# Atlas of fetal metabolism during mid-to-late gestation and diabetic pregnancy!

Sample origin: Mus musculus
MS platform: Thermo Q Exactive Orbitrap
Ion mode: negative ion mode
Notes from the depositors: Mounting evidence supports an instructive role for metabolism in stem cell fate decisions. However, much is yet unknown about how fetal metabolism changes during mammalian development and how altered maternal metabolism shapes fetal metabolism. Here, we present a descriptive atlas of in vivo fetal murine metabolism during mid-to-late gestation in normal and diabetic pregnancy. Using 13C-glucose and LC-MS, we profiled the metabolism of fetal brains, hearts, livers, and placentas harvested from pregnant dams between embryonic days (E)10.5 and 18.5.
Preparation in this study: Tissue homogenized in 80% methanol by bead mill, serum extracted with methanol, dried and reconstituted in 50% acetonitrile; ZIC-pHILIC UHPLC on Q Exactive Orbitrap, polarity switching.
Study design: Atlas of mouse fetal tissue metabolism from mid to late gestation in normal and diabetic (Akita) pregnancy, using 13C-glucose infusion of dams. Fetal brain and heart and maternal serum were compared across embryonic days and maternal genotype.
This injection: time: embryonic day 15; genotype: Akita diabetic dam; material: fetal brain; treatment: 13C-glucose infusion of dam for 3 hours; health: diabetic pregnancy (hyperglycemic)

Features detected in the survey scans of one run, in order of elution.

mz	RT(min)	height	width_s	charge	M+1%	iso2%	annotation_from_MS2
191.0176	5.41	1.4e7	38	1	7	1
129.0173	5.41	6.2e6	44	1	5	1
242.0763	5.41	1.6e6	25	1	9	1
383.0439	5.41	5.7e5	25	1	14	4
85.0276	5.41	2.8e5	60	1	4	-
173.0546	5.46	3.9e5	28	1	8	10
146.0801	5.46	3.1e5	25	1	6	-
116.0697	5.56	8.1e6	22	1	5	-
151.0240	5.56	8.6e5	28	1	6	7
294.9912	5.56	4.7e5	54	1	6	-
152.9937	5.56	3.5e5	25	-	-	-
166.0522	5.62	3.1e6	91	-	-	-
243.0603	5.62	1.9e6	28	1	9	1	Pseudouridine, C9H12N2O6 [M-H]-
128.0697	5.67	1.7e6	25	1	6	-
168.0758	5.67	3.0e5	25	1	8	-
179.0540	5.78	5.8e5	25	1	8	-
254.0134	5.83	3.7e5	41	-	-	-
189.0020	5.88	4.2e5	38	1	7	-
254.0320	5.88	3.1e5	22	-	-	-
226.9943	5.88	2.2e5	38	-	-	-
114.0541	5.93	1.5e7	25	1	6	1
94.9787	5.93	1.7e6	291	-	-	-
270.0634	5.93	1.1e6	22	1	11	5
226.0370	5.93	4.9e5	22	1	5	5
300.0372	5.93	2.2e5	32	1	9	-
135.0278	5.99	1.7e7	13	1	6	-
180.0645	5.99	5.0e6	22	1	10	1
383.1198	5.99	4.8e5	16	1	20	-
202.0465	5.99	4.6e5	22	1	8	-
391.1516	5.99	4.3e5	19	1	19	-
151.0590	6.04	5.0e5	25	1	6	-
295.0819	6.09	3.9e5	22	1	14	-
164.0366	6.14	3.4e5	19	-	-	-
341.1690	6.14	2.6e5	19	1	19	-
287.0501	6.20	3.3e6	22	1	12	2
111.0180	6.20	4.7e5	22	1	4	-
163.0227	6.25	1.3e6	22	1	5	-
133.0122	6.25	4.8e5	28	1	5	35
383.1113	6.25	4.0e5	19	-	-	-
103.0017	6.25	2.8e5	25	-	-	-
222.0963	6.30	2.8e6	22	1	8	1
101.0225	6.30	1.9e6	25	1	4	-
173.0911	6.30	1.4e6	19	1	8	-
220.1170	6.30	3.5e5	22	1	9	-
181.0268	6.30	3.4e5	35	-	-	-
158.1165	6.30	2.3e5	25	1	10	-
135.0278	6.35	2.0e7	25	-	-	-
327.0544	6.35	1.1e6	35	-	-	-
315.0908	6.35	6.2e5	16	1	16	-
279.0509	6.35	3.7e5	16	1	10	-
245.0412	6.40	2.5e6	19	1	7	1
167.0190	6.40	2.0e6	25	1	5	-
323.0766	6.40	5.5e5	19	1	14	4
210.9992	6.40	4.8e5	22	1	7	-
303.0561	6.40	3.7e5	19	1	9	-
102.0541	6.46	4.9e5	26	1	4	-
96.9679	6.51	3.6e6	10	1	1	47
196.0725	6.51	3.8e5	16	1	7	34
258.9804	6.51	3.3e5	19	1	10	106
215.0308	6.57	2.4e6	23	1	10	34
165.0384	6.57	1.7e6	44	1	6	2
162.8370	6.57	7.4e5	13	-	-	-
160.8399	6.57	7.0e5	13	-	-	-
270.9440	6.57	6.9e5	26	1	6	101
320.0897	6.57	6.5e5	23	1	12	-
199.8029	6.57	3.3e5	16	-	-	-
164.8340	6.57	2.3e5	13	-	-	-
145.0121	6.62	1.2e6	28	1	5	-
208.9838	6.62	7.8e5	35	1	7	34
197.8058	6.62	6.9e5	16	-	-	-
195.8088	6.62	5.0e5	16	-	-	-
246.0552	6.62	4.7e5	25	1	7	39
250.0913	6.67	2.1e6	22	1	18	8
226.0104	6.67	6.3e5	35	1	7	34
286.0679	6.67	3.9e5	16	1	17	41
325.0922	6.67	3.2e5	19	-	-	-
256.1114	6.67	2.8e5	22	-	-	-
226.9944	6.72	7.7e6	32	1	6	34
217.0465	6.72	5.9e6	16	1	8	33
280.1017	6.72	2.0e6	19	1	17	6
189.0020	6.72	4.5e5	32	1	8	-
262.9940	6.72	3.3e5	16	-	-	-
260.9960	6.72	3.0e5	19	-	-	-
286.1219	6.72	2.9e5	19	-	-	-
242.0320	6.78	3.8e6	19	1	6	4
181.0697	6.78	3.2e6	22	1	8	1
308.0965	6.78	7.9e5	19	1	12	6
371.1336	6.78	5.4e5	16	1	20	-
288.1181	6.78	4.0e5	19	1	15	-
223.0665	6.78	3.1e5	19	-	-	-
189.0860	6.78	3.1e5	15	-	-	-
176.0075	6.78	2.9e5	12	-	-	-
99.0068	6.78	2.8e5	35	-	-	-
208.9325	6.78	2.7e5	25	-	-	-
383.0439	6.78	2.6e5	32	1	14	-
118.0490	6.83	1.3e7	22	1	4	1
385.1129	6.83	1.3e6	19	1	15	4
300.1277	6.83	7.5e5	15	1	12	-
173.0070	6.83	7.1e5	38	1	6	-
157.0346	6.83	5.9e5	16	-	-	-
391.1065	6.83	3.7e5	16	-	-	-
247.0385	6.83	3.5e5	15	1	13	-
206.0285	6.83	3.3e5	96	-	-	-
377.1273	6.83	3.3e5	12	1	15	-
384.1166	6.83	3.0e5	19	-	-	-
195.0489	6.88	3.1e7	21	1	7	1
275.0520	6.88	1.5e6	16	1	10	32
387.0752	6.88	1.2e6	19	1	14	-
264.1069	6.88	6.0e5	18	1	19	9
310.0757	6.88	5.0e5	19	1	11	-
435.1321	6.88	4.9e5	15	1	17	-
399.0919	6.88	3.0e5	19	-	-	-
271.0021	6.93	8.6e5	33	-	-	-
298.1121	6.93	4.4e5	18	1	15	13
239.0753	6.93	3.0e5	21	-	-	-
383.0973	6.98	4.6e5	18	1	16	-
306.0841	6.98	4.2e5	18	-	-	-
334.0788	6.98	2.5e5	15	-	-	-
195.0789	6.98	2.3e5	25	-	-	-
364.0892	7.03	1.7e6	21	1	13	4
123.9911	7.08	2.2e6	24	1	3	-
79.9550	7.08	1.6e6	12	-	-	-
123.9681	7.08	7.7e5	18	-	-	-
123.9867	7.08	7.0e5	27	-	-	-
124.0169	7.08	3.6e5	27	-	-	-
163.9977	7.08	3.5e5	27	-	-	-
874.0890	7.08	3.0e5	18	1	36	39
499.0475	7.13	4.1e6	14	1	9	16
124.0201	7.13	3.0e6	21	1	2	5
124.0012	7.13	1.7e6	27	-	-	-
624.0612	7.13	1.2e6	18	1	14	23
123.9853	7.13	7.9e5	12	-	-	-
123.9989	7.13	7.4e5	21	-	-	-
124.0127	7.13	5.6e5	21	-	-	-
631.1356	7.13	5.5e5	14	-	-	-
749.0753	7.13	5.2e5	21	1	21	27
124.0424	7.13	5.2e5	24	-	-	-
335.0926	7.13	3.5e5	33	1	16	-
249.0625	7.13	2.9e5	18	-	-	-
249.0066	7.13	2.5e5	18	-	-	-
124.0053	7.18	3.1e8	24	1	0	4
249.0201	7.18	4.2e7	18	1	4	9
318.0934	7.18	9.4e6	21	1	10	2
125.0086	7.18	6.8e6	24	-	-	-
381.1073	7.18	5.4e6	18	1	12	-
171.0042	7.18	5.3e6	21	1	3	-
304.0685	7.18	3.9e6	24	1	12	5
125.0047	7.18	2.1e6	24	-	-	-
506.1207	7.18	1.0e6	14	1	14	-
256.0935	7.18	8.6e5	21	1	9	-
197.0199	7.18	6.4e5	24	-	-	-
374.0339	7.18	6.1e5	18	-	-	-
310.0886	7.18	5.0e5	21	-	-	-
367.1019	7.18	4.0e5	18	1	20	-
250.0185	7.18	3.6e5	24	-	-	-
88.0385	7.23	1.8e7	12	1	5	1
130.0489	7.23	3.8e6	21	1	5	-
123.9893	7.23	2.8e6	15	1	3	4
316.0318	7.23	2.7e6	24	1	9	5
505.1023	7.23	1.6e6	15	1	12	12
125.0023	7.23	9.3e5	21	-	-	-
124.0149	7.23	9.1e5	21	-	-	-
298.0215	7.23	9.0e5	21	-	-	-
630.1161	7.23	7.2e5	15	-	-	-
71.0120	7.23	4.8e5	18	-	-	-
755.1300	7.23	2.5e5	15	-	-	-
248.9746	7.23	2.4e5	12	-	-	-
363.0711	7.28	1.3e6	30	1	17	6
387.1620	7.28	1.1e6	18	1	12	-
123.9973	7.28	6.8e5	24	-	-	-
471.0666	7.28	6.2e5	24	1	22	-
91.0485	7.28	5.9e5	21	-	-	-
307.1124	7.28	5.4e5	30	-	-	-
87.0068	7.28	3.5e5	15	-	-	-
362.0751	7.28	3.2e5	30	-	-	-
88.0471	7.28	3.0e5	9	-	-	-
432.1256	7.28	2.8e5	27	1	22	-
175.0385	7.28	2.5e5	24	-	-	-
88.0385	7.33	2.6e7	19	1	3	1
300.0372	7.33	1.1e7	21	1	8	4
175.0305	7.33	8.5e5	24	-	-	-
511.1568	7.33	8.4e5	18	1	15	12
255.0748	7.33	7.5e5	18	-	-	-
386.1435	7.33	7.0e5	15	1	15	-
636.1705	7.33	3.6e5	18	-	-	-
254.0133	7.33	3.3e5	33	-	-	-
270.0634	7.33	3.2e5	27	-	-	-
380.0884	7.33	2.9e5	18	-	-	-
270.0745	7.33	2.7e5	21	-	-	-
175.0342	7.33	2.4e5	33	-	-	-
277.0567	7.33	2.4e5	18	-	-	-
175.0226	7.38	1.5e8	24	1	7	1
130.0601	7.38	2.3e7	21	1	4	-
346.0531	7.38	4.6e6	24	1	12	2
359.0399	7.38	2.9e6	24	1	13	3
310.1232	7.38	1.9e6	21	1	16	7
124.0208	7.38	1.8e6	21	-	-	-
115.0016	7.38	1.6e6	24	1	5	-
113.0224	7.38	9.6e5	33	1	15	5
123.9929	7.38	8.5e5	30	-	-	-
358.0437	7.38	7.5e5	24	-	-	-
190.0337	7.38	7.3e5	24	1	8	-
261.1297	7.38	7.1e5	15	-	-	-
71.0121	7.38	5.8e5	21	-	-	-
365.0333	7.38	4.2e5	30	1	16	12
787.1109	7.38	4.0e5	21	1	33	-
143.0329	7.38	3.7e5	33	-	-	-
111.0068	7.38	3.6e5	42	-	-	-
349.0386	7.38	3.0e5	21	-	-	-
88.0476	7.38	3.0e5	13	-	-	-
92.0325	7.38	2.4e5	39	-	-	-
102.0178	7.38	2.3e5	19	-	-	-
316.1434	7.38	2.3e5	21	-	-	-
131.0329	7.38	2.2e5	36	-	-	-
145.0597	7.43	3.1e7	24	1	7	3
351.0542	7.43	1.3e7	21	1	14	3
662.0969	7.43	2.7e6	24	1	30	8
175.0482	7.43	1.4e6	27	1	7	-
101.0225	7.43	8.2e5	42	1	11	-
174.9954	7.43	7.5e5	27	-	-	-
127.0492	7.43	7.5e5	24	1	12	-
119.0329	7.43	6.1e5	39	1	10	40
325.1227	7.43	4.7e5	21	1	20	-
540.0497	7.43	3.9e5	24	-	-	-
793.1662	7.43	2.9e5	18	1	34	-
174.9923	7.43	2.7e5	15	-	-	-
175.0542	7.43	2.7e5	16	-	-	-
175.0101	7.43	2.3e5	15	-	-	-
131.0441	7.48	3.8e6	25	1	4	-
179.0539	7.48	1.4e6	33	-	-	-
108.0105	7.48	6.4e5	25	-	-	-
113.0336	7.48	3.6e5	27	-	-	-
376.0983	7.48	3.3e5	25	1	23	-
174.0149	7.54	6.5e6	42	1	17	-
371.0802	7.54	2.2e6	30	1	15	-
112.0496	7.54	1.1e6	51	1	6	-
165.0172	7.54	7.1e5	33	1	7	-
175.0318	7.54	6.9e5	33	-	-	-
75.0070	7.54	2.8e5	137	-	-	-
236.0754	7.54	2.8e5	30	-	-	-
367.0489	7.58	3.1e6	33	1	13	3
94.9787	7.58	1.5e6	54	-	-	-
218.0649	7.58	9.6e5	21	1	12	8
128.0332	7.58	9.5e5	25	-	-	-
379.0659	7.58	6.4e5	28	1	16	-
411.0718	7.58	5.4e5	18	1	17	6
350.0464	7.58	5.2e5	24	-	-	-
431.0878	7.58	3.3e5	18	-	-	-
385.0595	7.63	1.7e6	24	1	15	3
462.0888	7.68	1.2e6	15	1	21	5
364.0859	7.68	4.3e5	18	1	17	-
390.0778	7.68	3.0e5	18	-	-	-
146.0437	7.73	5.4e7	12	-	-	-
286.0582	7.73	3.2e7	24	1	14	5
306.0743	7.73	5.2e6	24	1	9	4
166.0158	7.73	2.0e6	24	1	6	13
104.0333	7.73	8.8e5	12	-	-	-
322.0755	7.73	4.9e5	18	1	22	11
291.0750	7.73	3.7e5	24	-	-	-
573.1232	7.73	2.5e5	18	1	30	-
152.5325	7.73	2.5e5	24	2	9	-
96.9677	7.78	9.8e6	12	-	-	-
292.0783	7.78	4.0e6	24	1	2	4
188.0543	7.78	3.4e6	21	1	9	3
289.0682	7.78	1.1e6	24	1	15	3
154.0600	7.78	8.7e5	95	1	8	-
231.0602	7.78	5.1e5	21	1	11	-
338.0705	7.78	4.3e5	18	1	21	15
286.0716	7.78	2.4e5	21	-	-	-
286.0066	7.78	2.2e5	24	-	-	-
214.0466	7.83	1.2e7	21	1	5	1
161.0434	7.83	2.4e6	24	1	9	9
147.0278	7.83	2.2e6	84	-	-	-
469.1225	7.83	1.0e6	18	1	22	7
261.0710	7.83	7.4e5	18	1	11	-
146.0437	7.88	8.7e7	15	1	13	9
102.0541	7.88	4.9e6	21	1	10	2
128.0333	7.88	3.7e6	21	1	12	6
397.1116	7.88	5.3e5	18	1	14	-
168.0410	7.88	4.6e5	21	-	-	-
147.0412	7.88	3.1e5	18	-	-	-
350.0701	7.88	2.9e5	18	1	13	-
168.0258	7.88	2.9e5	27	1	16	-
95.9598	7.88	2.6e5	15	1	12	-
96.9573	7.88	2.3e5	12	-	-	-
244.0572	7.93	2.8e7	21	1	6	1
96.9677	7.93	1.8e7	18	-	-	-
182.0566	7.93	6.3e6	24	1	5	1
329.1094	7.93	2.7e6	18	1	17	10
122.9832	7.93	1.4e6	21	-	-	-
78.9572	7.93	1.3e6	21	-	-	-
146.0248	7.93	8.5e5	21	-	-	-
427.1218	7.93	7.4e5	18	1	12	-
152.0097	7.93	7.0e5	21	-	-	-
280.0335	7.93	6.3e5	18	-	-	-
146.0643	7.93	5.4e5	15	-	-	-
225.0625	7.93	5.4e5	24	-	-	-
146.0498	7.93	4.6e5	21	1	15	17
365.1217	7.93	3.8e5	18	-	-	-
200.0672	7.93	3.4e5	24	-	-	-
228.0621	7.93	2.4e5	21	-	-	-
110.9832	7.98	5.7e5	24	-	-	-
74.0229	7.98	4.7e5	21	-	-	-
174.0386	8.03	1.1e8	15	1	7	1
88.0385	8.03	6.3e5	19	-	-	-
146.0509	8.03	2.3e5	24	-	-	-
130.0489	8.08	2.1e6	21	1	6	9
160.0594	8.08	1.9e6	21	1	7	-
174.0308	8.08	7.8e5	24	-	-	-
114.0177	8.08	7.7e5	24	1	5	-
174.0324	8.08	7.5e5	21	-	-	-
174.0465	8.08	7.1e5	24	-	-	-
174.0655	8.08	7.0e5	21	1	7	-
131.0805	8.08	4.1e5	21	-	-	-
156.0280	8.08	3.9e5	21	1	8	-
175.0358	8.08	3.6e5	24	-	-	-
315.0936	8.08	3.5e5	21	1	16	-
174.0286	8.08	2.6e5	27	-	-	-
174.0487	8.08	2.4e5	24	-	-	-
334.1229	8.08	2.4e5	18	1	15	-
174.0991	8.08	2.3e5	12	-	-	-
132.0281	8.13	2.1e7	21	1	11	5
174.0860	8.13	1.2e6	21	1	8	-
166.0272	8.13	4.0e5	19	-	-	-
349.0858	8.13	3.0e5	19	1	12	-
174.0239	8.13	2.7e5	19	-	-	-
174.0626	8.18	8.1e5	21	-	-	-
134.0451	8.18	7.4e5	28	1	6	-
174.0151	8.18	6.4e5	25	-	-	-
300.0467	8.18	5.3e5	22	1	9	-
366.0649	8.23	5.5e5	18	1	14	5
384.0754	8.23	3.7e5	22	1	14	-
273.0362	8.23	3.4e5	34	1	8	-
171.0043	8.29	5.2e6	19	1	6	2
487.0961	8.29	2.2e6	19	1	16	3	Citicoline, C14H26N4O11P2 [M-H]-
346.0519	8.29	5.8e5	19	1	15	7
304.0417	8.29	3.3e5	15	1	16	12
280.1017	8.29	2.8e5	22	1	13	-
428.0235	8.29	2.5e5	37	-	-	-
191.0176	8.34	8.4e6	31	1	7	1
147.0278	8.34	5.6e6	19	-	-	-
209.0283	8.34	3.6e6	28	-	-	-
94.9787	8.34	1.4e6	205	-	-	-
87.0069	8.34	4.3e5	28	-	-	-
429.0547	8.34	3.1e5	19	1	12	-
401.0542	8.39	1.3e6	22	1	14	3
363.0309	8.39	1.2e6	15	1	14	5
419.0648	8.39	1.1e6	16	1	12	40
381.0412	8.39	9.1e5	19	1	22	85
150.9923	8.39	2.6e5	25	-	-	-
323.0261	8.44	1.6e6	19	1	11	2
258.0365	8.44	2.6e5	22	-	-	-
232.0084	8.44	2.3e5	16	-	-	-
606.0697	8.49	1.1e7	16	1	21	7
210.0266	8.49	8.9e6	19	1	4	1
302.5313	8.49	1.8e6	22	2	19	-
298.0216	8.49	8.6e5	28	1	11	5
316.0319	8.49	7.2e5	22	1	9	5
192.0159	8.49	7.0e5	19	-	-	-
637.0535	8.49	2.4e5	16	-	-	-
140.0097	8.54	8.5e6	9	-	-	-
147.0278	8.54	5.9e6	19	1	6	2
613.1354	8.54	3.4e5	19	1	24	8
426.0191	8.60	7.0e6	19	1	11	-
117.0174	8.60	3.8e6	22	1	12	5
351.0450	8.60	3.5e5	16	-	-	-
112.0385	8.65	1.7e6	25	1	8	3
190.0159	8.65	1.3e6	28	-	-	-
140.0097	8.70	3.8e7	19	1	2	1
78.9572	8.70	2.2e6	16	-	-	-
239.0324	8.70	1.3e6	19	1	6	4
281.0289	8.75	4.6e6	19	1	4	2
422.0470	8.75	3.9e5	15	1	6	-
139.9908	8.75	3.1e5	12	-	-	-
140.0269	8.75	3.0e5	19	-	-	-
303.0107	8.75	3.0e5	19	-	-	-
140.0041	8.75	2.9e5	22	-	-	-
140.0053	8.75	2.5e5	19	-	-	-
704.0831	8.75	2.3e5	15	1	16	-
444.0287	8.75	2.2e5	19	-	-	-
161.9916	8.75	2.2e5	22	-	-	-
145.0122	8.80	4.6e6	15	1	12	8
101.0225	8.80	1.1e6	15	1	14	4
347.0372	8.80	2.3e5	19	-	-	-
193.0333	8.85	4.6e5	25	1	7	-
266.0863	8.85	2.8e5	19	1	12	-
237.9867	8.91	2.1e6	16	1	2	-
333.0568	8.91	1.7e6	19	1	10	2
322.0421	8.91	3.2e5	19	1	11	-
135.0278	8.96	3.6e6	37	-	-	-
335.9631	8.96	3.3e5	16	-	-	-
288.9947	8.96	2.7e5	22	-	-	-
320.0728	8.96	2.6e5	22	-	-	-
307.0050	9.01	3.0e5	25	-	-	-
387.1146	9.01	2.9e5	22	1	12	-
140.9153	9.01	2.6e5	19	-	-	-
194.9444	9.06	2.7e7	16	1	0	1
96.9677	9.06	1.7e7	22	-	-	-
292.9214	9.06	8.2e6	16	1	0	2
176.9339	9.06	7.3e6	16	-	-	-
